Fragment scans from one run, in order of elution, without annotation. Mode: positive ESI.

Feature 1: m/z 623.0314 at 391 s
125.965 4
287.937 4
289.930 5
331.944 11
333.940 4
351.952 8
353.949 4
373.958 5
393.964 19
395.959 4
413.971 13
415.968 12
455.983 18
457.980 6
475.991 18
477.986 34
540.004 88
541.006 10
558.015 28
559.019 4
623.032 100

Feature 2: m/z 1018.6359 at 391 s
111.016 8
121.038 2
164.086 24
165.089 3
276.110 2
335.287 6
344.141 13
345.144 3
387.184 2
395.311 3
457.231 5
552.404 3
556.399 2
584.389 2
586.409 100
587.412 37
588.415 7
665.491 7
666.496 4
695.464 2
697.479 10
698.482 4
699.496 24
700.499 10
701.502 3
890.594 2
1014.694 4
1015.686 3

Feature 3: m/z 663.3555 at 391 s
116.044 8
283.251 7
311.288 6
374.259 11
527.760 5
533.253 5
533.319 5
534.258 5
535.269 33
536.272 12
563.767 11
564.268 8
575.298 29
576.302 10
577.318 78
578.321 35
579.327 7
584.795 6
607.275 5
621.309 13
622.309 6
628.297 10
628.795 5
658.308 4
660.521 5
661.455 6
661.542 5
663.357 100

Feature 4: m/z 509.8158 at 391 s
86.064 2
97.071 5
109.074 8
111.016 45
111.993 2
112.021 5
114.064 96
115.068 6
123.090 3
125.036 5
135.055 5
142.062 100
143.066 6
154.039 3
164.085 70
165.089 7
192.083 26
193.089 3
220.081 13
221.085 3
248.111 4
305.174 9
320.132 25
321.133 4
333.174 5
335.286 9
377.297 4
496.279 5

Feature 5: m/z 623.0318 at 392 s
268.251 4
269.923 4
289.932 6
329.948 4
331.944 10
351.951 7
353.949 4
373.956 4
393.964 23
395.961 4
413.971 14
415.966 14
455.982 17
457.978 6
475.989 20
477.985 35
478.982 4
540.004 91
541.004 10
558.015 27
559.020 4
623.032 100

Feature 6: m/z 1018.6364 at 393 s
111.017 10
121.038 3
164.086 21
165.089 3
274.130 3
335.287 3
344.141 15
345.145 3
387.184 3
395.309 3
457.229 3
552.401 4
556.395 3
568.400 3
584.393 3
586.409 100
587.413 34
588.417 8
665.491 7
666.491 4
697.479 7
698.482 4
699.496 23
700.500 9
701.504 3
1014.695 8
1015.691 7
1016.682 2

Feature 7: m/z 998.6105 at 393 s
164.086 48
165.090 5
179.050 8
224.148 3
274.131 4
276.111 5
293.198 4
357.274 5
375.281 6
538.386 22
539.393 8
566.383 51
567.385 18
568.394 8
570.414 12
571.419 3
658.305 5
679.470 100
680.472 48
681.479 16
682.486 5
717.318 9
718.325 32
719.327 16
870.567 28
871.567 14
872.576 8
996.630 25

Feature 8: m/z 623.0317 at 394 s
268.250 7
289.931 5
331.944 11
351.953 7
393.964 17
413.971 11
415.967 11
455.984 17
457.979 4
475.990 18
477.986 33
478.985 4
540.005 85
541.007 9
558.015 29
623.032 100

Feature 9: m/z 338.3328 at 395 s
71.054 5
83.054 5
86.029 6
93.040 5
95.058 8
97.034 5
97.072 5
98.029 5
107.057 5
111.053 9
111.088 5
114.065 11
121.078 5
135.093 13
149.107 9
163.126 5
167.973 100
168.977 10
169.968 7
251.221 5
256.249 42
257.253 6
279.145 6
296.319 7
303.300 5
321.301 4
336.170 7
338.333 15

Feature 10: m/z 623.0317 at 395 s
268.251 5
289.931 5
331.944 10
351.953 8
393.965 18
413.970 11
415.966 10
455.983 14
457.979 5
475.990 17
477.986 31
478.985 4
540.005 82
541.005 10
558.014 24
623.031 100

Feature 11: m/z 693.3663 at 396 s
311.283 6
459.214 3
473.231 7
503.242 6
504.247 3
515.242 5
531.237 21
532.243 8
549.249 5
559.233 10
560.234 4
563.301 11
564.302 3
573.285 87
574.289 37
575.292 9
591.268 11
592.299 6
601.281 14
602.287 6
633.306 100
634.311 41
635.313 11
651.322 13
652.328 3
661.339 4
672.280 3
693.366 86

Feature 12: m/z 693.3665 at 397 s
311.285 6
459.212 4
473.230 8
474.235 3
503.240 7
515.242 4
531.237 21
532.240 7
549.249 5
559.237 8
563.299 8
573.286 83
574.289 33
575.291 7
591.264 10
591.287 10
592.267 6
592.293 5
601.282 14
602.284 6
633.308 100
634.311 44
635.312 9
650.310 3
651.318 8
652.321 5
672.273 3
693.367 70

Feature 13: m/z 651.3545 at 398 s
268.250 4
374.258 4
476.215 3
503.242 3
521.252 6
523.269 5
539.259 4
549.248 20
550.250 10
563.300 45
564.305 21
565.313 9
566.312 3
573.285 3
581.309 5
589.284 6
590.282 3
591.295 43
592.299 18
593.305 5
609.308 12
610.306 5
623.360 5
624.361 3
633.313 4
648.484 4
649.470 3
651.355 100

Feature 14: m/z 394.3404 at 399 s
134.072 14
135.075 1
268.171 1
322.243 2
323.251 3
324.254 1
394.340 100

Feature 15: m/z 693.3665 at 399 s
311.283 4
374.258 3
459.214 3
473.230 7
503.242 4
515.241 3
531.236 20
532.241 7
549.250 4
559.232 8
560.236 3
563.302 5
573.286 73
574.289 31
575.291 6
591.261 8
592.263 4
592.301 4
601.279 11
602.285 6
633.308 100
634.310 42
635.313 10
650.308 2
651.317 8
652.328 2
672.273 2
693.366 53

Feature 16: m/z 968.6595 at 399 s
164.086 1
224.148 2
225.152 1
262.128 2
375.242 2
376.205 1
503.242 1
503.307 3
504.312 1
614.403 1
616.395 5
617.396 2
618.404 1
623.245 1
624.258 1
682.306 1
687.278 1
728.482 1
966.588 1
966.671 1
968.660 100

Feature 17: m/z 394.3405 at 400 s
134.072 16
135.075 2
322.243 2
323.251 3
324.255 1
394.340 100

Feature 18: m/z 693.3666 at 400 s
311.284 3
459.212 4
473.230 7
474.235 2
503.242 3
515.243 3
531.238 19
532.241 6
549.249 3
550.252 2
559.233 6
560.236 3
563.298 5
564.303 3
573.285 72
574.289 30
575.288 6
591.262 9
592.266 5
601.280 12
602.282 7
609.267 2
633.308 100
634.311 43
635.316 9
651.316 6
652.323 3
693.366 46

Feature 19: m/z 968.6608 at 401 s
224.149 2
225.152 1
262.129 2
375.242 2
376.203 2
503.306 2
504.309 1
616.395 5
617.401 2
623.250 1
624.258 1
855.579 1
965.620 1
965.673 1
966.604 1
968.659 100

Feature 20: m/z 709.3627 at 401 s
248.115 7
276.110 7
311.245 6
503.242 24
504.245 9
521.251 8
563.301 57
564.303 24
565.244 14
580.297 7
589.278 11
591.295 6
607.291 100
608.295 39
609.297 9
615.182 6
621.307 7
622.318 7
623.323 7
635.285 9
647.239 7
649.301 66
650.303 27
665.214 6
677.333 10
707.263 85
707.378 8
709.361 67

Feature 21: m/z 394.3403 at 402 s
134.072 15
135.075 1
322.243 2
323.250 3
324.254 1
394.340 100

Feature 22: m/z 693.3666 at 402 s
311.284 2
459.214 3
460.215 2
473.230 7
474.232 3
485.230 2
503.240 2
515.245 3
531.237 17
532.240 6
549.247 2
559.233 9
560.236 3
563.299 4
564.303 2
573.285 79
574.288 35
575.289 7
591.262 7
592.261 3
601.281 13
602.284 5
633.307 100
634.310 47
635.313 10
650.308 2
651.317 4
693.365 28

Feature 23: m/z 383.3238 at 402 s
69.036 15
79.022 5
81.037 4
95.056 9
97.035 71
98.039 7
105.043 4
109.037 100
109.074 9
110.039 10
111.089 22
123.053 9
131.062 6
135.094 5
137.071 4
147.093 6
149.110 7
157.077 5
163.091 4
171.095 6
201.142 3
225.149 4
229.143 4
253.179 6
271.193 8
365.306 5
381.308 8
383.323 41

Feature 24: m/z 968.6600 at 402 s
116.046 1
224.148 2
225.153 1
262.127 2
276.114 1
375.246 2
376.205 1
376.245 1
474.289 1
503.306 3
504.310 1
616.394 5
617.393 2
618.401 1
623.255 1
855.581 1
965.618 1
966.588 1
966.658 1
968.660 100

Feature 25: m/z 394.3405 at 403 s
109.037 1
134.072 16
135.075 2
322.244 2
323.251 3
324.254 1
394.340 100

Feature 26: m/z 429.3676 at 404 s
95.055 3
135.056 3
137.071 5
139.050 3
149.073 11
159.093 2
163.090 16
164.093 3
165.070 100
166.073 10
175.091 7
177.071 16
177.107 3
187.093 4
189.107 3
191.088 16
192.090 2
201.109 4
203.089 3
205.105 14
206.109 5
219.121 6
233.137 4
247.155 2
261.171 3
275.189 3
401.335 3
429.366 12

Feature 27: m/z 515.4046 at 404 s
193.101 100
194.105 13
235.078 15
236.082 2
237.094 13
238.098 2
471.413 2
513.391 3
515.405 4

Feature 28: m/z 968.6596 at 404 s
116.043 2
156.113 1
164.087 1
224.149 5
225.151 2
262.129 1
276.108 1
352.276 1
375.245 2
376.207 1
376.244 1
474.288 1
503.304 2
504.316 1
616.396 4
617.396 2
618.396 1
623.249 2
624.261 1
691.223 1
697.286 1
710.411 1
728.483 1
965.605 1
966.588 1
966.655 1
966.701 1
968.660 100

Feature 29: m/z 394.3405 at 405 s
109.037 1
134.072 15
135.075 1
322.243 2
323.250 3
324.253 1
394.340 100

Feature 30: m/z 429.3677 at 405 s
95.056 3
121.076 2
135.056 3
137.071 6
139.051 2
149.073 12
159.096 3
163.090 19
164.094 3
165.070 100
166.073 11
173.112 3
175.091 7
177.071 16
177.108 3
178.074 3
187.091 3
191.088 15
192.091 3
201.109 4
205.105 15
206.109 3
215.126 2
219.121 8
233.138 4
247.156 3
401.335 2
429.367 12

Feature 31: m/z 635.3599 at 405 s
239.075 2
461.228 6
462.237 2
463.207 3
477.229 3
478.233 3
516.400 2
533.253 40
534.257 12
535.254 3
549.247 4
550.257 10
551.259 8
552.264 2
563.300 2
564.305 2
565.313 3
575.300 89
576.302 38
577.309 6
591.293 2
592.303 15
593.310 26
594.314 10
632.481 3
632.611 2
633.347 3
635.359 100

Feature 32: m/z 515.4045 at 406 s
193.101 100
194.104 11
235.079 31
236.083 4
237.094 15
238.097 2
398.276 1
513.391 3
515.405 5

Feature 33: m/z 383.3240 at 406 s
69.036 30
81.040 5
83.015 5
93.039 5
95.055 7
97.035 79
98.039 8
99.014 5
109.037 100
109.073 9
110.040 13
111.089 41
123.055 14
135.093 6
147.094 6
149.074 4
149.112 6
159.093 5
161.107 5
185.111 5
195.078 5
219.156 5
253.182 7
255.198 5
271.190 7
365.308 6
381.180 5
383.324 53

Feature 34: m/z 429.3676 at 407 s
95.055 2
109.073 2
135.056 4
137.072 5
149.073 12
159.095 3
163.090 19
165.069 100
166.073 11
173.076 3
173.113 3
175.091 6
177.071 18
177.108 2
178.074 2
179.086 2
187.092 3
191.087 15
201.109 4
204.095 2
205.105 15
206.108 2
215.127 2
219.122 8
233.137 5
247.154 3
289.205 2
429.367 11

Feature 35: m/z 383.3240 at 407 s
69.036 23
70.039 4
81.037 9
93.039 7
95.056 5
97.035 70
98.039 4
99.013 6
105.041 4
109.037 100
109.072 6
110.040 11
111.089 30
112.092 6
123.054 7
130.060 4
137.109 4
147.095 5
149.111 5
159.095 7
161.110 6
163.089 6
177.107 5
185.112 5
187.128 6
237.097 5
271.192 9
383.323 55

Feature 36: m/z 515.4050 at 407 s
193.101 85
194.105 12
195.104 1
235.079 100
236.081 12
237.094 13
238.101 2
398.272 1
513.389 10
515.399 7

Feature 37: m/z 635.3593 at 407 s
366.187 2
460.222 3
461.232 5
462.233 3
477.225 2
478.231 2
516.399 2
533.252 40
534.257 15
535.259 2
549.249 2
550.258 11
551.263 7
563.298 3
564.311 3
565.323 2
575.301 96
576.303 43
577.307 8
591.297 3
592.304 16
593.310 25
594.314 9
632.480 3
633.347 5
633.483 2
633.536 2
635.360 100

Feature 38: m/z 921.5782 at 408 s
224.148 74
503.306 10
567.257 20
582.246 31
583.255 79
584.259 34
598.278 65
599.284 100
600.289 32
610.244 36
611.249 67
612.254 26
616.391 21
640.281 10
641.263 12
642.268 23
643.277 35
644.281 12
861.559 22
862.559 13
877.591 33
878.592 22
889.553 38
890.555 21
918.589 12
918.638 16
919.578 11
921.575 51

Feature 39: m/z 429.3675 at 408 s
95.056 3
109.074 2
121.075 3
135.056 4
137.072 4
149.073 11
159.094 3
163.090 19
164.094 3
165.069 100
166.073 11
173.111 2
175.091 7
177.070 18
177.107 3
178.075 2
187.092 4
187.130 2
191.088 17
192.091 2
201.110 4
205.105 16
206.108 3
215.125 2
219.122 9
233.136 4
247.155 2
429.367 14

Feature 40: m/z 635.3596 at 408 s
374.261 2
460.219 2
461.230 6
462.240 3
463.208 2
477.224 3
478.232 3
517.261 2
533.253 38
534.256 15
535.262 3
549.244 2
550.256 9
551.261 6
563.301 2
564.311 2
565.319 2
575.300 100
576.304 38
577.307 8
591.291 3
592.303 17
593.310 22
594.313 8
632.491 2
633.346 6
633.489 2
635.360 79

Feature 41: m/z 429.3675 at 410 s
109.072 3
121.075 3
135.056 5
137.071 7
139.087 3
149.073 14
159.095 3
163.090 21
164.094 2
165.070 100
166.073 11
173.075 3
173.112 3
175.091 6
177.071 17
177.107 3
179.086 2
187.092 4
191.088 17
192.091 3
201.110 5
205.104 15
219.121 8
233.138 4
247.155 3
289.204 3
401.337 2
429.368 14

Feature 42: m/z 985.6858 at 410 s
116.044 1
164.087 2
224.149 2
225.153 1
276.110 1
352.274 1
359.288 1
376.204 1
479.269 1
616.391 2
617.400 1
624.405 1
634.398 1
635.407 1
671.277 1
689.335 3
690.337 2
704.311 1
706.334 2
707.346 3
708.354 1
709.347 1
967.639 2
968.641 1
969.638 1
982.675 5
983.677 3
985.686 100

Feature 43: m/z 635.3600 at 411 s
224.148 4
239.073 4
268.251 4
283.253 3
366.181 4
374.257 9
461.229 5
462.226 3
469.362 5
479.275 3
517.262 3
533.255 30
534.257 10
550.261 9
551.264 5
575.300 100
576.303 46
577.306 8
579.294 3
592.304 13
593.308 9
594.313 7
632.494 6
632.617 4
633.349 40
633.478 6
633.535 5
635.359 45

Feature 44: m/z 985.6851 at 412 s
164.085 1
224.150 3
225.151 1
262.128 1
276.113 1
376.202 1
493.296 1
591.253 1
616.392 3
617.400 1
624.405 1
625.405 1
634.398 1
657.308 1
672.273 1
689.337 4
690.341 2
691.338 1
706.341 1
707.348 4
708.359 1
749.515 1
873.620 1
967.624 2
968.635 2
982.681 5
983.677 3
985.686 100

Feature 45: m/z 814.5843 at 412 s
116.044 3
224.149 1
352.276 1
354.285 1
374.260 1
463.298 15
464.303 3
465.311 1
495.286 1
625.428 1
733.612 1
749.518 2
750.522 1
755.595 1
812.412 1
812.556 1
812.638 1
812.702 1
814.584 100

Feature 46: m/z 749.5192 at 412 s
98.031 1
105.041 1
116.043 3
121.037 1
127.013 1
151.052 1
215.087 1
237.209 1
268.250 1
311.248 4
312.251 1
352.279 2
374.261 1
473.308 1
495.291 20
496.293 6
497.300 1
631.332 1
686.263 1
691.350 2
728.304 1
746.588 1
746.684 5
747.483 1
747.569 2
747.629 1
747.681 3
749.520 100

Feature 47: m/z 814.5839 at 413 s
116.044 1
352.278 1
353.279 1
354.282 1
463.299 14
464.302 4
465.310 1
749.521 2
750.525 1
811.509 1
814.584 100

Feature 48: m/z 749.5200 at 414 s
116.044 3
121.074 1
145.027 1
185.022 1
237.205 2
238.211 1
243.069 1
268.250 1
311.248 4
312.256 1
313.256 1
352.275 1
374.257 1
375.264 1
473.310 1
495.290 23
496.294 5
497.293 1
686.268 1
691.348 1
692.342 1
745.588 1
746.561 1
746.683 3
747.554 1
747.688 2
749.519 100

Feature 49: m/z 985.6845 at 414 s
142.063 2
163.089 2
164.086 9
224.149 5
225.151 2
269.270 3
276.113 5
389.199 2
493.302 2
616.397 3
624.397 6
625.398 3
628.453 3
667.507 3
689.337 10
690.338 4
698.400 3
700.404 4
706.333 4
707.343 10
708.349 4
709.349 2
749.521 2
967.640 5
968.644 3
982.675 11
983.679 11
985.685 100

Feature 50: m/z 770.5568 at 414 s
116.043 2
144.985 1
159.001 2
353.288 1
419.272 20
420.275 5
421.278 1
767.548 1
768.537 1
770.556 100

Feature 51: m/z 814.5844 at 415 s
98.030 1
116.044 2
352.278 1
353.278 1
374.258 1
463.299 16
464.303 5
465.307 1
749.518 2
750.526 1
814.583 100

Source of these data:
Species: Moorena bouillonii
Acquired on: impact HD
Setting: Lakshadweep Islands
Material: cyanobacterial biomass
Latitude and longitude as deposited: 10.57 N, 72.63 E
Extract: dichloromethane-methanol (2:1)
Shrimp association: shrimp
Title: Moorena bouillonii extracts
Accession: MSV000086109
